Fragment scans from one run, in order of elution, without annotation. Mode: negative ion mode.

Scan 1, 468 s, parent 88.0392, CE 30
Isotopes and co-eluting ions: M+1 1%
54.8060(13)
69.7638(13)
70.7774(15)
88.0392(1000)

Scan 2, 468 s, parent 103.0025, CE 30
54.5253(41)
59.0125(1000)
67.5400(41)
80.9503(40)
88.1532(44)
100.1801(41)
103.0026(55)

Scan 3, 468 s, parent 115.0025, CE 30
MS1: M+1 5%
71.0125(1000)
115.0025(112)

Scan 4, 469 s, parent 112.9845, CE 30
57.9291(427)
76.5499(554)
77.0503(421)
85.0283(1000)
88.1268(444)

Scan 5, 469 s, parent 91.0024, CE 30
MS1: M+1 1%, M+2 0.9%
54.8501(994)
58.9294(936)
61.7952(1000)
64.5178(962)

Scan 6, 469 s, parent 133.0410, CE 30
71.0126(565)
72.9918(129)
89.0233(73)
115.0026(1000)

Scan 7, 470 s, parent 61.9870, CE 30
61.9870(1000)

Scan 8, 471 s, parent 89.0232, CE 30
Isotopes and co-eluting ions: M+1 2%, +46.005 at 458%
56.0628(63)
59.0126(163)
78.7369(64)
89.0232(1000)

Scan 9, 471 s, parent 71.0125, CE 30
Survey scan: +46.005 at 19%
58.9361(83)
71.0126(1000)

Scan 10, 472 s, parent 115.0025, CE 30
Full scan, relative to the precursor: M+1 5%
62.6689(24)
71.0126(1000)
85.0284(28)
115.0026(126)

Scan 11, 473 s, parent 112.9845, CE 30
50.5112(465)
55.4970(372)
70.1261(475)
85.0281(1000)
87.5276(440)
96.8056(436)

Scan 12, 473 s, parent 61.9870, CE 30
61.9870(1000)

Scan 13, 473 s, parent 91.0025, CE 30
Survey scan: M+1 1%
55.9265(1000)
56.9262(933)
78.0756(976)

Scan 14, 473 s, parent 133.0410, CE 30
71.0126(570)
72.9918(138)
89.0231(77)
115.0026(1000)

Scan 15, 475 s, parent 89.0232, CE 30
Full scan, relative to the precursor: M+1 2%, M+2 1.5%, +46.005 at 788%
54.0207(62)
54.0979(68)
56.8159(73)
59.0126(256)
89.0232(1000)

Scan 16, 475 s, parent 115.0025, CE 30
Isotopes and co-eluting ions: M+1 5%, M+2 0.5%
71.0126(1000)
115.0027(100)

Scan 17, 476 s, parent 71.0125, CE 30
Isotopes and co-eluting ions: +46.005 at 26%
57.1559(106)
59.4313(89)
65.0331(93)
71.0126(1000)

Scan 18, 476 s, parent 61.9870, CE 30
61.9870(1000)

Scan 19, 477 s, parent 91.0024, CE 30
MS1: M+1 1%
72.9918(1000)
83.0683(674)

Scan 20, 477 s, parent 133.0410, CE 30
71.0126(561)
72.9919(141)
89.0232(72)
115.0026(1000)

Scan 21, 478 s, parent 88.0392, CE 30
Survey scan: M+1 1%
71.0124(6)
88.0392(1000)

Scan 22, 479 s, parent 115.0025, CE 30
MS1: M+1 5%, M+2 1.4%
71.0126(1000)
115.0025(139)

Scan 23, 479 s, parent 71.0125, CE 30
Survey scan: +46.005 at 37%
61.7082(31)
68.6794(33)
71.0126(1000)

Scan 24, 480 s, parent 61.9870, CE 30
61.9870(1000)

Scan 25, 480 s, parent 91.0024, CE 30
50.2453(992)
52.2692(1000)
83.5645(966)
88.2628(844)

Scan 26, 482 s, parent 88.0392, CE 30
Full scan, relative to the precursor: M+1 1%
64.0256(6)
88.0392(1000)

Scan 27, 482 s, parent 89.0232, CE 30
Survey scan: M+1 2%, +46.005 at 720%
59.0126(266)
60.9917(75)
89.0233(1000)

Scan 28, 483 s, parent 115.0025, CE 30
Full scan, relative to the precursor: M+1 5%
71.0126(1000)
115.0025(111)

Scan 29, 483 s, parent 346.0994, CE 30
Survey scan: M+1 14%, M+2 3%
61.9870(1000)

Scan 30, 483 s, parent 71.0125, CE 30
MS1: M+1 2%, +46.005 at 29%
71.0126(1000)

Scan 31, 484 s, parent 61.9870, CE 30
61.9870(1000)

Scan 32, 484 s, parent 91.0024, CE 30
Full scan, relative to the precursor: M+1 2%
91.0286(171)
91.0581(1000)

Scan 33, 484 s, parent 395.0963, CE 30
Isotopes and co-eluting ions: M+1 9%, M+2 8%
78.9578(498)
110.9842(1000)

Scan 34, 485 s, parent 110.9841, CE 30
78.9578(1000)
110.9842(40)

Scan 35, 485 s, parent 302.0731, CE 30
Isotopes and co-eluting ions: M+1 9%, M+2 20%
61.9870(1000)

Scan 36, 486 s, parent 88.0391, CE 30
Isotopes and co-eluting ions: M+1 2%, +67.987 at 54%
67.7268(16)
70.6883(16)
73.6161(16)
77.5749(17)
85.7737(21)
88.0392(1000)

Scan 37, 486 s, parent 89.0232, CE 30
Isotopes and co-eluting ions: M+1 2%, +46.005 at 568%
59.0127(312)
60.9920(109)
71.0128(167)
89.0232(1000)

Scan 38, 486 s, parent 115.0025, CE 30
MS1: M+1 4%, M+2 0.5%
71.0126(1000)
115.0026(93)

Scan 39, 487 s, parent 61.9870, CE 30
61.9870(1000)

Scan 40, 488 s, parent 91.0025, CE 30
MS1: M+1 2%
61.2767(202)
63.9344(232)
67.8406(226)
72.9921(1000)

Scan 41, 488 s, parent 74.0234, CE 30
74.0235(1000)

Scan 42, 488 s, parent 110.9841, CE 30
78.9578(1000)
110.9842(41)

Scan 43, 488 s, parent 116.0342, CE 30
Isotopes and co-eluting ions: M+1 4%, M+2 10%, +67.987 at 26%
72.0442(105)
74.0235(1000)
116.0341(55)

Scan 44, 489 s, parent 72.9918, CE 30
72.9918(1000)

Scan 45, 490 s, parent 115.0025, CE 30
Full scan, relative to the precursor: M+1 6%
55.3074(23)
71.0126(1000)
80.8343(27)
104.2772(24)
115.0028(128)

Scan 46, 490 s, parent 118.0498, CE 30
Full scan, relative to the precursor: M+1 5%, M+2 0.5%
72.0079(406)
74.0235(1000)
118.0500(140)

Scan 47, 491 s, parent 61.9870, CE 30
61.9870(1000)

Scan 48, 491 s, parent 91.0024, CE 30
91.0578(1000)

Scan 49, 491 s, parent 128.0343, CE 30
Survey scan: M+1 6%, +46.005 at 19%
79.7280(18)
128.0343(1000)

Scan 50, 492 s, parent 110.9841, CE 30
78.9578(1000)
110.9841(40)

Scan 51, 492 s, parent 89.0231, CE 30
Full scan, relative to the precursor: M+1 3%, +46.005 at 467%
51.1264(70)
59.0126(267)
62.2666(81)
67.1949(67)
82.2774(70)
89.0232(1000)

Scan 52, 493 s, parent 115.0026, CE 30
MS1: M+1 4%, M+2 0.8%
71.0126(1000)
95.1744(24)
105.4564(21)
115.0026(133)

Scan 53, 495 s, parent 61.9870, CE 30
61.9870(1000)

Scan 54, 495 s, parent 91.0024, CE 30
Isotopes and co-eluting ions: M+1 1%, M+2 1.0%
62.0094(958)
62.9412(1000)

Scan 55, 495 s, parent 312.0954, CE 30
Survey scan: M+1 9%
133.0148(70)
150.0413(1000)
312.0954(514)

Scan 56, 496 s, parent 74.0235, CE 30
74.0235(1000)

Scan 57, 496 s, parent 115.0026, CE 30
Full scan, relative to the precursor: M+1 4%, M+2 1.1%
71.0126(1000)
115.0024(136)

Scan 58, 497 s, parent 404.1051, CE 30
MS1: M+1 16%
61.9870(1000)

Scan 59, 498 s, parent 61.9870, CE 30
61.9870(1000)

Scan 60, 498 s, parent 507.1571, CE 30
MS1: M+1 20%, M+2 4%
75.0075(134)
129.0183(44)
165.0396(1000)

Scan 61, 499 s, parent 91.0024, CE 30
50.9615(933)
52.8236(861)
61.5936(988)
73.4429(1000)
76.2853(885)
79.3315(984)

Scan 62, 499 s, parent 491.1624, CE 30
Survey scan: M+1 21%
89.0233(93)
131.0340(35)
149.0446(1000)

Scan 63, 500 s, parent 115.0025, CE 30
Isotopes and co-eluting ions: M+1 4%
71.0126(1000)
115.0024(131)

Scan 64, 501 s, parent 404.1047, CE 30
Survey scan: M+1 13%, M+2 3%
61.9871(1000)

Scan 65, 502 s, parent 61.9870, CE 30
61.9870(1000)

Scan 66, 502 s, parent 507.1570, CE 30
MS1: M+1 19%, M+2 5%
75.0075(152)
129.0182(48)
165.0397(1000)

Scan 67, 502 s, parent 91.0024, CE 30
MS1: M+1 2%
50.1754(943)
51.2426(897)
59.7194(1000)
77.6557(958)

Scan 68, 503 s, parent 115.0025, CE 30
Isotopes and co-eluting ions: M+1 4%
71.0126(1000)
115.0022(128)

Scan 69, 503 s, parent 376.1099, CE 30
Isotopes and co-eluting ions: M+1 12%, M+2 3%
61.9870(1000)

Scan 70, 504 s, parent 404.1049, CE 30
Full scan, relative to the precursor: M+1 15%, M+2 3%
61.9870(1000)

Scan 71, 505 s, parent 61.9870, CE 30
61.9870(1000)

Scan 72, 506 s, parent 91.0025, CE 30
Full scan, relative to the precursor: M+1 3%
51.5852(984)
61.0768(1000)
67.3079(995)

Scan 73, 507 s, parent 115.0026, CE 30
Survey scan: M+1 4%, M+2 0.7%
71.0126(1000)
115.0024(108)

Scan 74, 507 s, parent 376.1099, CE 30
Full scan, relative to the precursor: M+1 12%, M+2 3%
61.9870(1000)

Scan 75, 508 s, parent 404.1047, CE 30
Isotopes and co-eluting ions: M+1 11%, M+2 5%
61.9871(1000)
145.0612(30)

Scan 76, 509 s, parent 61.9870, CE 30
61.9870(1000)

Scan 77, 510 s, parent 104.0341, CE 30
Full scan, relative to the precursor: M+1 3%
72.0078(533)
74.0235(1000)
104.0342(352)

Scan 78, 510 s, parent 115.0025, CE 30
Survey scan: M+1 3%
71.0126(1000)
115.0025(110)

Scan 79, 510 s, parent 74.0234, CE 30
74.0235(1000)

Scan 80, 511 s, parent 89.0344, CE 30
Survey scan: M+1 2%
72.0078(1000)
89.0344(205)

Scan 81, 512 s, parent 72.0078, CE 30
55.4498(12)
57.0443(13)
72.0078(1000)

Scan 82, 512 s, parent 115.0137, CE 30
71.0125(1000)
72.0078(778)

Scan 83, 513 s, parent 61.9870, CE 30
61.9870(1000)

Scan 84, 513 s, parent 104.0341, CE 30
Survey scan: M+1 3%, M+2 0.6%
72.0078(484)
74.0235(1000)
104.0342(318)

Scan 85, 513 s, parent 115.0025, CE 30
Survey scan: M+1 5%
71.0126(1000)
72.0079(423)
115.0025(146)

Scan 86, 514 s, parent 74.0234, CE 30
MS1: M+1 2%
74.0235(1000)

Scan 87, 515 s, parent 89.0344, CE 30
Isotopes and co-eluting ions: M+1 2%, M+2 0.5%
72.0078(1000)
89.0345(212)

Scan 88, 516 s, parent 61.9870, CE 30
61.9870(1000)

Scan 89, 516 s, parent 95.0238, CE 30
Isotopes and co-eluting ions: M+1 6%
52.0180(253)
73.9631(169)
95.0240(1000)

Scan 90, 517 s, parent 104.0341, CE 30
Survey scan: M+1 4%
72.0078(516)
74.0235(1000)
104.0342(347)

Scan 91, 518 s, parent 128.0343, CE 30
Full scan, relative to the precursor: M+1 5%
82.0286(25)
128.0343(1000)

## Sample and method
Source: Arabidopsis thaliana
Mass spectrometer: Thermo Q Exactive HF hybrid Orbitrap
Method: HILIC amide, negative mode
Material: plant tissue
Project: Arabidopsis Nit1 knockout metabolomics
Repository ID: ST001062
